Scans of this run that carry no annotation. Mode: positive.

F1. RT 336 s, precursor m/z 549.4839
549.487 (100), 549.478 (76), 540.897 (19), 541.410 (14), 59.064 (9)

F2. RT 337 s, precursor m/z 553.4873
553.489 (100), 536.457 (23), 536.473 (23), 536.447 (16), 536.480 (10)

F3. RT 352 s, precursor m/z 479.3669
88.113 (100), 479.365 (45), 88.116 (34), 89.120 (34), 59.069 (22), 59.061 (11), 278.842 (11)

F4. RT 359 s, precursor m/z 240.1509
240.149 (100), 127.087 (45), 127.090 (45), 180.970 (34), 180.976 (34), 127.080 (22), 137.131 (22), 223.151 (11)

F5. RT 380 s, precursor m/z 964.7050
964.694 (100), 964.707 (77), 964.716 (43), 177.108 (5), 961.712 (5)

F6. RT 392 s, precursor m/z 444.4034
427.388 (100), 427.376 (87), 427.370 (63), 185.114 (40), 185.118 (37), 185.122 (34), 444.405 (32), 427.359 (30), 427.400 (19), 315.262 (16), 297.241 (13), 315.244 (13)

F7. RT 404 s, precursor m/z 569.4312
569.429 (100), 199.152 (12), 267.205 (12), 551.414 (12), 551.448 (12), 109.099 (6)

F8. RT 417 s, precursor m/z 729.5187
729.510 (100), 729.525 (58), 667.862 (10), 685.785 (10)

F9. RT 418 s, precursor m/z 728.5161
728.507 (100), 728.526 (82), 728.518 (73), 184.076 (4)

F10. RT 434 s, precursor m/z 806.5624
806.560 (100), 806.572 (64), 806.552 (50), 765.353 (9), 184.070 (4), 185.072 (4), 640.818 (4), 659.766 (4), 675.555 (4), 681.919 (4), 682.702 (4), 682.764 (4), 694.667 (4), 702.925 (4), 744.692 (4), 744.796 (4)

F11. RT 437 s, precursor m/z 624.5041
624.500 (100), 624.507 (56), 369.125 (8), 241.207 (4)

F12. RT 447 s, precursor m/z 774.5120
774.508 (100), 774.516 (84), 774.531 (73), 774.523 (63), 774.492 (37), 774.555 (37), 774.484 (31), 774.579 (26), 774.618 (21), 774.453 (16), 774.221 (10), 774.276 (10), 774.586 (10), 775.011 (10), 774.877 (5)

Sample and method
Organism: Homo sapiens
Preparation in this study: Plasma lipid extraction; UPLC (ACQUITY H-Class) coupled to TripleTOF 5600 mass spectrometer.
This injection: material: plasma
Project: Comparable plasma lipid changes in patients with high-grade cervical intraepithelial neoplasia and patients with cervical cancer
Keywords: Cervical cancer, Lipid metabolism
MassIVE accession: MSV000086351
